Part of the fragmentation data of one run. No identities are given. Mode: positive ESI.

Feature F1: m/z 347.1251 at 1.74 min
strong (>30%): 167.0810 347.1236
medium (5-30%): 301.1175 273.1212 163.0391 345.1432 329.1252 139.0825 205.0797 328.1533 215.0684 217.0826 256.0949 345.1060 168.0965 172.0878
weak (<5%): 102.0601 302.1014 111.0728 216.0665 230.1181 331.0898 238.0836 182.0599 305.6700 210.1030 301.0098 306.1161

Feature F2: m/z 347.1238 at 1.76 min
strong (>30%): 167.0802 347.1227
medium (5-30%): 273.1234 256.0915 301.1219 189.0843 163.0381 345.1392 288.1330 110.0731 303.1111 258.0840 330.1281 217.0844 120.0425 345.1193 216.0676 168.0855 154.0547 116.0660 284.0836 214.0493 230.1198 275.1356
weak (<5%): 195.0713 188.0676 216.0997 302.1449

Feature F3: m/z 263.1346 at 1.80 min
strong (>30%): 261.1295 263.1356
weak (<5%): 244.0993

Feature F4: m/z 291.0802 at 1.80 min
strong (>30%): 289.0893 291.0797 275.1140
medium (5-30%): 276.1201 265.0936 260.0884 176.0723 198.0602 272.1032 231.0828 255.0960 167.0832 202.0971 114.0551 137.0794 177.0765 222.0191 246.1423 176.8339 200.0709 243.1521 247.1122 161.0857 198.1098 136.0728 264.0901 187.1147 220.1055

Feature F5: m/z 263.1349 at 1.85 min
strong (>30%): 261.1302 263.1345

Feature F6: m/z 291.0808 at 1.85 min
strong (>30%): 291.0852 289.0905 275.1145
medium (5-30%): 176.0702 274.1470 139.0406 84.0433 136.0734 183.0772 239.0247 148.0733 137.0592 222.0149 175.1193 163.0293 146.0602 274.9119 249.0477 207.0533
weak (<5%): 163.0660 130.0933 180.0726 230.0920 81.0358 152.0780 209.0389 247.0404 252.0958

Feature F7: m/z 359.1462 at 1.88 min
strong (>30%): 249.0859 267.0965 241.1165 203.0819
medium (5-30%): 357.1457 341.1306 178.0921 250.0888 204.0752 268.0969 315.1414 335.1241 357.1874 323.1071 340.1180 157.0654 166.0827 202.1064 217.0898 357.1052 178.0510 206.1213 220.0947 297.1460 247.0556 266.0836 130.0768 342.1551

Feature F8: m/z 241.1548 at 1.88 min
strong (>30%): 89.0601 133.0867 239.1513 90.0634 134.0876
medium (5-30%): 241.1532 91.0628 151.0911 178.1146 137.0226 152.0742 197.1291 219.1152 181.1053 166.0870 169.0823 215.0754 206.1127 225.0663 195.0872 221.1006
weak (<5%): 207.0989 178.0807 196.1066 210.9838 225.0339 179.0760 134.0652

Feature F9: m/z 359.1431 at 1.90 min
strong (>30%): 249.0859 359.1453 203.0794 241.1140 267.0966
medium (5-30%): 204.0830 357.1658 341.1310 181.0971 250.0837 223.1081 217.0742 231.0777 134.0973 178.0895 243.1324 298.1258 221.0943 357.1135 127.0205 134.0627 201.1211 269.0933 120.0125 185.0669 357.2218 340.1100 341.1594

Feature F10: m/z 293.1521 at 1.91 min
strong (>30%): 293.1497
medium (5-30%): 274.1050 96.0455 215.1084 137.0575 182.0858 187.0852 114.0545 179.0715 274.1366 291.0893 198.1111 184.0790 245.0929 177.0734 276.1167 213.0882 246.1148 166.0896 216.0686 282.9817 152.0270 155.0723 115.0411 148.0583 141.0012 275.0598 144.8807

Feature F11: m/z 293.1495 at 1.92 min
strong (>30%): 293.1527
medium (5-30%): 81.0354 247.1045 274.1451 114.0546 136.0763 274.1104 273.1313 215.0886 198.1151 179.0720 276.0931 161.1071 204.1046 231.0604 96.0436 141.0633 228.0983 133.1016 231.1015 203.1099 291.1102 131.0487 116.0721 219.1251 271.1051 136.0423 204.0686

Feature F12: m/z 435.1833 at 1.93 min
strong (>30%): 435.1840
medium (5-30%): 361.1462 433.1826 244.1057 387.1716 288.1082 432.1590 260.0878 417.1740 120.0816 415.1650 361.0982 359.1514
weak (<5%): 274.1100 290.1364 400.1833 312.0772 399.1400 416.1856 199.0928 287.0660 355.0736 422.3460 155.0710 98.0938 310.1396 370.1092 98.0555

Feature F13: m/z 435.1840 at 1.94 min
strong (>30%): 435.1820
medium (5-30%): 361.1516 185.0551 275.1206 433.1533 150.0572 331.0792 176.0714 432.2007 166.0900 183.0598 433.2009 180.0631 234.1508 393.1316 262.1078 131.1635 229.0564 309.0831 345.1546 285.0781
weak (<5%): 159.0647 136.0539 157.0634 211.0807 156.0818 130.0505 198.1186

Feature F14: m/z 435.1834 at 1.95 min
strong (>30%): 435.1827
medium (5-30%): 433.2070 433.2382 167.0812 261.0889 156.0685 433.1603 401.1595 211.0914 418.1518 410.1870 136.0620 419.1843 260.1971 97.0678 145.0755 204.0628 225.1262 165.0756 352.1701 130.0502 164.1003 204.1092 415.1005 164.0665 181.9962 287.1089 281.1332

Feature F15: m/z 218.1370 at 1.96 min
strong (>30%): 154.1239 172.1293 90.0582 199.0982 182.1221 83.0517 202.0968 176.0630 183.1009 192.0720 144.0797 184.0052 125.0218 128.0713 160.0583 112.0871 172.1029 188.0653 146.0896 181.0839 200.1233

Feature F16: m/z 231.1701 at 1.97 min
strong (>30%): 231.1720 214.0887 117.0754 184.1188 204.1046
medium (5-30%): 158.0969 132.1027 186.0873 140.0793 198.0514 175.1223 215.0901 221.0773 138.0541 173.0838 144.0784 115.0559 149.0799 113.0599 134.0680 185.0783 190.0751 209.1038 144.0350 162.0894 184.0963 81.0364 101.0228

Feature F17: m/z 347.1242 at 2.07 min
strong (>30%): 167.0808
medium (5-30%): 347.1248 345.1396 168.0832 328.1168 345.2463 216.1017 331.1269 273.1320 136.0773 186.1139 227.1694 241.1089 328.1461
weak (<5%): 229.1221 165.0654 260.1109 139.0867 175.0795 230.1154 248.1431 304.1584 257.1298 345.2029 96.0848 260.1322 149.0591 213.1154

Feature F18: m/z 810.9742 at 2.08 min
strong (>30%): 188.0914 170.0809 138.0555 218.0648
medium (5-30%): 608.2321 168.0663 421.1460 128.0714 204.0833 609.2314 126.0534 186.0773 189.0958 423.1650 405.1460 200.0513 608.7340
weak (<5%): 171.0840 795.3147 236.0757 146.0782 182.0428 387.1453 127.0567 348.1966 554.2789 144.0676 423.2261

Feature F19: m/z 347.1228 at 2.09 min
strong (>30%): 167.0801 347.1246
medium (5-30%): 345.1434 168.0809 111.0905 259.0860 132.0641 186.0817
weak (<5%): 283.1139 139.0880 328.1152 345.1840 196.0374 227.1074 233.1257 261.1214 245.0955 184.0748 163.0911 183.8190 319.1197 181.0707 331.1301 202.0482 258.1014 313.1174 294.0670 345.1033

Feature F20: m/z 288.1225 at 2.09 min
strong (>30%): 288.1244
medium (5-30%): 273.1012 258.0788 286.1404 212.0697 230.0813 270.0788 128.0759 164.0747 246.1080 128.1075 269.1414 188.0959 270.1116 213.0541 169.0804 170.0563 201.1229 226.1062
weak (<5%): 226.0847 216.1031 235.0464 201.0540 227.0533 272.0891 144.1356 162.0878 234.9390

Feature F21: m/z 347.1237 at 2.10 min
strong (>30%): 167.0802 347.1235
medium (5-30%): 345.1546 168.0843 319.1280 258.1062 132.0679 139.0862 86.0943 273.1171 331.1117 226.1171 284.1348
weak (<5%): 234.0925 186.0544 96.0439 121.0626 256.1017 294.0970 201.0753 253.0659 329.0781 177.0707 85.0237 120.0828 228.1137 330.0950 330.1415

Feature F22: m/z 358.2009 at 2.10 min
strong (>30%): 358.2030
medium (5-30%): 356.1451 356.1123 227.1121 214.1048 356.2012 166.0968 270.0872 201.1006 223.0862 255.0667 269.1183 212.0820 187.0930 254.0997 86.0987 268.0932 338.1203
weak (<5%): 338.1552 150.0936 227.1720 313.1232 163.0690 239.0743 245.1017 133.0828 297.1254 339.1415

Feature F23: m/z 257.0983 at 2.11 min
strong (>30%): 257.0967
medium (5-30%): 184.0766 212.0716 122.0603
weak (<5%): 211.0591 133.0872 114.1252 240.1436 239.0931 216.0553 81.0350 209.1365 125.0204 236.1250 212.0073 85.0300 229.0791 138.0681 169.0781 221.1243 164.0727 182.1193 191.1248 233.1070 255.0831 168.0443 171.1057 182.0983

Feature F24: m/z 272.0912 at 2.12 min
strong (>30%): 272.0935
medium (5-30%): 167.0476 174.0908 186.0149 262.1414 165.0764 229.1002 253.0961 122.0686 199.1007 239.0504 227.1269 160.0389 254.0788 184.0956 185.0801 153.0944 181.0987 209.1124 226.0860 239.1299 109.0978 200.0955 128.1396 183.0667 193.1562 246.0524 248.1331

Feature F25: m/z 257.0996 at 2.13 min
strong (>30%): 257.0974
weak (<5%): 154.0863 226.0719 184.1177 122.0627 243.1179 214.0677 126.0461 138.1101 179.0727 211.0715 213.0844 247.1320 133.0807 148.0075 224.0801 200.0928 216.1258 139.0249 216.0550 193.0526 81.0353 212.0747 240.1319 240.1507 126.0615 192.0981 85.0274

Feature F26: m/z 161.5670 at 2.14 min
strong (>30%): 139.0511 148.0564 126.0436
medium (5-30%): 135.0491 149.0546 100.9903 113.0353
weak (<5%): 145.0262 148.0212 116.0288 150.0575 104.0304 117.0345 137.0411 125.0369 116.9871 126.1603

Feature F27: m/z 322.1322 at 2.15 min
strong (>30%): 320.1402
medium (5-30%): 322.1328
weak (<5%): 161.0648 320.1962 167.0850 276.1204 304.1068 186.0943 276.0854 172.0752 167.0523 145.0511 305.1049 218.0818 278.1618 85.0783 319.1403 140.0737 170.0866

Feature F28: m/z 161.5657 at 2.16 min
strong (>30%): 139.0522 126.0437 148.0568
medium (5-30%): 135.0483 113.0358 137.0144 143.0024 145.0154 147.0516 98.9754 149.0555 140.0539 99.9567 152.0592
weak (<5%): 95.0248 82.9821 92.0192 119.0034

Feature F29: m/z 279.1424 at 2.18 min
strong (>30%): 279.1406 233.1667 120.0791 238.0694 150.0547 175.0746 162.0552
medium (5-30%): 89.0605 166.0859 260.0863 232.1099 147.0668 177.1138 193.0836 161.0656 263.0886 218.0941 235.1798 133.0845 167.0869 262.1238 132.0447 261.1064 205.0478 251.1543 166.0490 219.0886 230.0337

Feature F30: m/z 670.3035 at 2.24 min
strong (>30%): 670.3078
medium (5-30%): 555.2383 353.1533 667.2324 452.2077 426.2352 668.2932 622.0232 453.2177 480.2044 155.0801 470.2216 313.0756 399.1568 655.2308 369.0771 667.2734 307.1147 650.2542 668.2156 154.0864 125.0101 169.1362 426.1219 567.1837 150.0941 513.8872 652.2554

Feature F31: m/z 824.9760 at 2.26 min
strong (>30%): 188.0918 170.0803 608.2286
medium (5-30%): 138.0559 168.0646 126.0527 218.0653 128.0677 146.0771 421.1429 189.0955 423.1551 246.0984 150.0535 595.8602 823.2859 275.0965 278.0859 651.2430 405.1497 276.9326 387.1464 410.0522 701.7925 200.0571 629.2460 422.1470 219.0704

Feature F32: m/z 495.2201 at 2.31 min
strong (>30%): 495.2244 493.2280
medium (5-30%): 124.9992 183.0756 476.1251 492.2028 189.0633 370.1204 478.1653 171.0904 434.1967 302.0999 307.0817 250.0698 469.1706 113.0267 133.0841 474.1693 144.0852 210.0975 263.0791 493.1560 243.0750 320.1270 239.0899 277.0748 116.0687 217.0884

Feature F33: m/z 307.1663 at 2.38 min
strong (>30%): 307.1641
medium (5-30%): 289.1056 116.0687 247.0938 305.1514 151.0357 96.0455 183.0663 112.0738 288.1227 290.0972
weak (<5%): 144.0768 97.0640 217.1029 165.0526 176.0850 189.0538 250.1498 262.1117 140.0375 212.1232 253.0584 276.1326 305.1046 292.1097 114.0583 152.0339 177.0567

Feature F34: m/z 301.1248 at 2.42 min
strong (>30%): 301.1254
weak (<5%): 299.1059 284.0922 299.1371 283.1731 282.1030 172.0721 189.0927 272.0949 171.1138 258.1005 197.0564 256.1307 202.1046 285.0919 299.1822 143.1153 200.1242 157.1320 278.1561 223.1050 282.0718 214.1404 223.0602 170.0459 116.0731 187.0952 257.0799

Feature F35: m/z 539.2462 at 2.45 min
strong (>30%): 539.2451 537.2513 536.2297 537.1893 125.0002 318.0766
medium (5-30%): 133.0810 203.0930 344.1147 169.0306 521.2128 136.0757 191.0650 345.1286 148.0716 446.2108 536.2711 360.1761 410.1651 240.0950 423.1491 201.0388 262.1107 338.1577 165.0376 318.1458 503.1918 368.1456

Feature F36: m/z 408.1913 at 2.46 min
strong (>30%): 408.1925
medium (5-30%): 406.1882 406.1592 363.1658 319.1324 215.0748 116.0698 217.0691
weak (<5%): 204.0996 190.1227 264.1698 163.0391 261.1169 392.1364 406.2617 221.1616 273.0764 185.1068 322.1422 207.0428 316.1069 187.0670 353.0873 393.1051 233.0997 256.7289 390.1215 183.0642

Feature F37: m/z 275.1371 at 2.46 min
strong (>30%): 275.1392
medium (5-30%): 215.0777 130.0503 257.0889 258.1073 180.0640 121.0645 164.1071 181.0610 199.0815 230.1259 175.0603 268.0970 191.0186 201.0604 128.1109 172.0569 236.1000 128.0479 159.0923 98.0951 142.0317 232.1753 244.1342 134.0737 197.0778 203.1040 204.1039

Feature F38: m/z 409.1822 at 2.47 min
strong (>30%): 409.1837 407.1887
weak (<5%): 392.1410

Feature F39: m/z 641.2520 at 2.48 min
strong (>30%): 371.2276
medium (5-30%): 372.2312 133.0855 89.0603 271.0303 177.1118 156.0110
weak (<5%): 373.2329 221.1391

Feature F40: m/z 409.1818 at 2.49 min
strong (>30%): 409.1825 407.1882
medium (5-30%): 349.1821
weak (<5%): 133.0855

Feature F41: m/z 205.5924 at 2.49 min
strong (>30%): 183.0778 161.0642
medium (5-30%): 139.0508 189.0426 163.0280 145.0175 148.0569 181.0387
weak (<5%): 100.9904 162.0723 174.0697 126.0451 172.2026 165.0258 166.0354 184.0846

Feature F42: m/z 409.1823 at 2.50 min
strong (>30%): 407.1884
medium (5-30%): 409.1851 349.1826

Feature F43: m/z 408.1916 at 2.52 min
strong (>30%): 408.1922 349.1829
medium (5-30%): 350.1863

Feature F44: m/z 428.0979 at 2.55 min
strong (>30%): 428.0974 295.0865 426.1635
medium (5-30%): 278.0802 294.0755 279.0865 280.0678 266.0800 296.0934 265.0737 249.0787 134.0582 137.0607 125.0246 254.2007 412.1652 253.1626 400.0964 408.1761 177.0587 244.1164 351.1593 355.1379 409.2355 270.1355 409.1639 410.1486 241.0933

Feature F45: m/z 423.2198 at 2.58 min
strong (>30%): 423.2200 421.1683
medium (5-30%): 363.1634
weak (<5%): 378.1298 138.0870 407.1759 405.1592 289.1297 212.1006 405.1158 188.0796 403.2033 421.7000 263.1049 81.0343 198.1284 262.1000 404.1661 273.1422 406.1364 246.0907 136.0726 207.0876 248.0883 230.1178 234.1020 386.1850 349.1556

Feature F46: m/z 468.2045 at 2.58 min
strong (>30%): 468.2036 465.1956 466.1517
medium (5-30%): 466.1969 466.2394 311.1595 163.0394 432.1794 465.1335 288.1242 229.0953 163.0730 450.1975 136.0712 147.0730 287.0949 117.0705 270.1318 257.1086 321.1075 115.0897 184.1003 293.1582 375.1235 455.2473 122.0250 253.1016 191.0764

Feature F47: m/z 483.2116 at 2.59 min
strong (>30%): 465.2009 180.1010 481.2586 421.2116 466.2044
medium (5-30%): 483.2159 447.1953 361.1903 422.2150 285.1376 405.1739 404.1706 299.1436 467.2121 227.1048 241.1315 381.1388 407.1978 315.1801 406.1877 420.2194 278.1130 200.1051 480.2068 480.1726 120.0784 466.1548 301.1487

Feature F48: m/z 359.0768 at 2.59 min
strong (>30%): 341.0675 299.0542
medium (5-30%): 357.1189 300.0581 137.0226 357.1942 357.1501 231.0287 181.0492 205.0473 342.0772 186.0963 179.0356 189.1079 214.1114 237.1015 349.1181 271.0591 225.0852 229.1478 150.0903 226.0861 311.1435 129.1032 197.0657 227.1017 149.0589 225.1082

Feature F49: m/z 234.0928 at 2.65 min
strong (>30%): 234.0918 205.0898
medium (5-30%): 183.0783 161.0636 146.0420 189.0432 145.0210 205.0135 207.0558 163.0312 140.0520 147.0397
weak (<5%): 159.0215 152.0603 168.0534 213.0776 139.0491 187.0228 181.0394 153.0572 95.0121 145.0637 190.1015 197.0825 85.0294 204.0579 181.0620 117.0681

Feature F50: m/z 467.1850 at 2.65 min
strong (>30%): 465.1951 467.1874
medium (5-30%): 407.1872
weak (<5%): 349.1873 365.1484 408.1906 464.2081 235.1171

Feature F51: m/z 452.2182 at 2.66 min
strong (>30%): 452.2188 393.2105
medium (5-30%): 394.2137

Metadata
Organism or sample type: Homo sapiens
Mass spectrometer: maXis impact HD
Study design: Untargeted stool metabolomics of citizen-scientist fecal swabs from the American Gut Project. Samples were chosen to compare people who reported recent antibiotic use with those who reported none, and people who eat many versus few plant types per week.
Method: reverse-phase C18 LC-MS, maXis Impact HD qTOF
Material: stool (fecal swab)
Extract: 90% ethanol-water
Project: American Gut Phase 1 - Metabolomics
Keywords: human, stool, fecal, metabolome
